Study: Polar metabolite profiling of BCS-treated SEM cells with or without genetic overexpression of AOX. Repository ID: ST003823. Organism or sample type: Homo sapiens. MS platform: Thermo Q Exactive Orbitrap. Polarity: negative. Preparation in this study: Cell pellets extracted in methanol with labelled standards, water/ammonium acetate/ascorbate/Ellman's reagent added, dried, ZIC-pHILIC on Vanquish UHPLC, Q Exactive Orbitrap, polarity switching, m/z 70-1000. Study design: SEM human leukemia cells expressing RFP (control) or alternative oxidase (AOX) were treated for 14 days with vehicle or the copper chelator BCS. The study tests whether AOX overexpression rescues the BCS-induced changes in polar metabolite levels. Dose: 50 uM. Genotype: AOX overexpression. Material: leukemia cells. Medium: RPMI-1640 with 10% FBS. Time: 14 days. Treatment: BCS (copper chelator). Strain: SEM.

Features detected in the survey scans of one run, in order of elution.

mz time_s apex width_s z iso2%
129.015 616 8.0e4 9 - -
127.040 616 6.8e4 127 - -
183.971 616 6.7e4 9 - -
154.981 616 6.3e4 18 - -
454.571 616 6.1e4 11 - -
170.028 616 5.9e4 58 - -
125.097 616 4.8e4 6 - -
185.112 618 1.3e5 169 - -
390.981 618 7.6e4 25 - -
417.053 618 6.0e4 12 - -
200.020 618 5.8e4 6 - -
301.018 618 5.5e4 20 - -
407.028 619 6.9e5 15 - -
755.080 620 2.0e5 11 1 -
111.045 620 6.9e4 29 - -
170.009 620 6.8e4 38 - -
141.056 620 4.9e4 27 - -
421.024 621 1.3e5 12 - -
112.988 621 5.4e5 6 - -
423.022 621 2.6e5 9 - -
201.113 621 1.2e5 129 - -
144.111 621 1.0e5 146 - -
175.015 621 9.7e4 12 - -
422.026 621 8.2e4 9 - -
377.034 621 7.4e4 8 2 -
399.042 621 7.1e4 12 - -
372.971 621 6.6e4 17 - -
166.996 621 5.5e4 6 - -
364.991 622 5.7e5 3 1 -
260.992 622 1.5e5 6 - -
602.988 622 1.5e5 6 - -
426.938 622 1.4e5 6 - -
276.987 622 1.0e5 6 - -
350.976 622 9.8e4 5 - -
586.993 622 7.8e4 5 - -
247.031 622 5.6e4 11 - -
193.008 623 6.8e4 34 - -
381.005 623 6.8e4 11 - -
172.142 623 4.9e4 29 - -
228.996 624 3.3e5 12 1 -
437.019 624 1.7e5 6 - -
578.960 624 1.3e5 20 - -
415.037 624 7.9e4 8 - -
310.988 624 5.8e4 10 - -
197.977 626 1.7e5 15 - -
198.060 626 9.5e4 23 - -
321.046 626 8.7e4 11 - -
459.001 626 7.6e4 8 - -
99.045 626 7.4e4 126 - -
116.080 626 5.9e4 38 - -
153.990 626 5.8e4 6 - -
164.035 626 5.5e4 20 - -
211.134 626 5.3e4 27 - -
200.020 626 4.8e4 12 - -
96.977 627 1.4e5 73 - -
89.024 629 8.6e5 17 - -
347.040 629 2.0e5 10 - -
140.012 629 1.4e5 17 - -
175.032 629 1.3e5 11 - -
231.027 629 6.5e4 9 - -
198.954 629 6.1e4 15 - -
373.040 629 5.2e4 9 - -
356.976 629 5.0e4 15 - -
115.076 630 6.9e5 11 - -
197.977 630 1.8e5 24 - -
278.998 630 6.7e4 16 - -
197.007 630 5.1e4 12 - -
351.057 631 1.4e5 12 - -
259.985 632 1.5e5 3 - -
172.958 632 1.2e5 37 - -
253.002 632 6.2e4 6 - -
125.061 632 6.1e4 18 - -
154.947 632 5.0e4 21 - -
127.004 633 5.6e5 83 - -
175.086 633 6.1e4 18 - -
112.988 635 4.1e5 9 - -
103.004 635 1.9e5 17 - -
323.062 635 1.1e5 16 - -
219.968 635 9.0e4 24 - -
261.109 635 6.9e4 11 - -
130.051 635 5.9e4 40 - -
113.036 635 5.5e4 11 - -
364.991 636 5.0e5 3 1 8
426.937 636 3.1e5 3 - -
570.999 636 3.1e5 8 - -
260.992 636 1.8e5 5 - -
359.043 636 1.8e5 5 - -
361.023 636 1.0e5 8 - -
362.995 636 8.0e4 16 - -
365.036 636 9.5e5 20 1 -
201.004 636 2.8e5 18 - -
381.981 636 2.5e5 13 - -
349.041 636 1.6e5 11 - -
197.999 636 7.7e4 26 - -
229.012 636 6.9e4 11 - -
86.025 636 6.8e4 35 - -
357.027 636 5.9e4 17 - -
172.025 636 5.1e4 15 - -
333.059 638 4.1e5 8 1 -
76.970 638 3.1e5 172 - -
283.030 638 2.1e5 11 - -
78.959 638 1.5e5 5 - -
363.074 638 1.0e5 9 - -
174.017 638 7.3e4 34 - -
168.984 638 7.0e4 37 - -
81.046 638 6.0e4 37 - -
135.986 638 4.8e4 24 - -
259.022 639 3.8e5 10 1 -
361.007 639 5.9e4 11 - -
201.038 639 3.3e5 14 - -
359.120 639 3.0e5 8 1 -
138.986 639 2.4e5 11 - -
299.015 639 2.4e5 9 - -
367.105 639 1.8e5 8 1 -
568.983 639 1.7e5 3 - -
229.987 639 1.4e5 8 - -
125.024 639 1.4e5 17 - -
492.941 639 1.3e5 3 - -
276.987 639 1.2e5 8 - -
397.080 639 1.2e5 8 - -
215.033 639 1.1e5 12 - -
365.053 639 1.1e5 6 - -
177.004 639 9.8e4 17 - -
350.976 639 9.7e4 8 - -
416.947 639 9.7e4 9 - -
179.048 639 9.2e4 9 - -
141.019 639 8.6e4 15 - -
179.063 639 8.1e4 11 - -
198.058 639 7.8e4 6 - -
394.068 639 6.2e4 6 - -
193.035 639 6.2e4 18 - -
219.036 639 6.0e4 14 - -
225.062 639 5.6e4 8 - -
241.031 639 5.6e4 10 - -
97.029 639 5.3e4 27 - -
235.014 639 5.1e4 14 - -
382.551 639 5.0e4 11 - -
205.052 639 5.0e4 6 - -
316.036 641 1.7e5 9 - -
161.046 641 9.8e5 12 1 -
321.064 641 9.3e5 6 1 -
317.032 641 7.0e5 11 1 -
275.021 641 4.1e5 8 1 -
333.027 641 3.7e5 9 1 -
307.031 641 3.3e5 10 - -
236.988 641 2.3e5 9 1 -
320.067 641 2.3e5 6 - -
351.038 641 2.2e5 8 - -
277.033 641 2.1e5 8 - -
133.019 641 1.9e5 11 - -
395.064 641 1.8e5 8 - -
239.077 641 1.8e5 9 - -
379.069 641 1.3e5 9 - -
174.947 641 9.9e4 17 - -
314.965 641 9.1e4 11 - -
100.986 641 8.6e4 49 - -
332.031 641 8.5e4 10 - -
159.030 641 7.8e4 21 - -
285.019 641 7.5e4 10 - -
176.936 641 6.8e4 14 - -
235.992 641 6.7e4 8 - -
348.026 641 6.2e4 5 - -
254.913 641 5.6e4 5 - -
133.054 641 5.6e4 11 - -
350.042 641 5.3e4 14 - -
319.012 641 5.0e4 9 - -
282.033 641 5.0e4 11 - -
88.012 641 4.9e4 8 - -
99.009 642 6.7e5 12 - -
78.959 642 1.9e5 6 - -
221.060 642 1.3e5 8 - -
216.928 642 1.2e5 12 - -
274.025 642 1.0e5 7 - -
112.999 642 7.3e4 110 - -
317.946 642 4.9e4 11 - -
309.046 644 2.8e5 13 - -
116.983 644 1.1e5 20 - -
170.993 644 9.6e4 12 - -
194.946 644 8.2e4 14 - -
125.002 644 6.3e4 35 - -
270.986 644 5.2e4 5 - -
248.973 646 3.8e5 55 - -
315.016 646 1.7e5 8 - -
568.983 646 6.9e4 5 - -
347.025 646 6.5e4 9 - -
154.995 646 6.2e4 6 - -
133.056 646 5.7e4 8 - -
185.987 646 5.0e4 12 - -
359.043 647 7.1e5 3 - -
112.988 647 3.5e5 8 - -
351.057 647 3.5e5 3 - -
393.048 647 1.6e5 3 - -
503.054 647 1.4e5 3 - -
174.963 647 1.2e5 6 - -
294.983 647 1.1e5 6 - -
427.053 647 9.8e4 4 - -
155.071 647 9.4e4 50 - -
374.042 647 9.3e4 3 - -
345.023 647 8.6e4 3 - -
303.036 647 8.3e4 13 - -
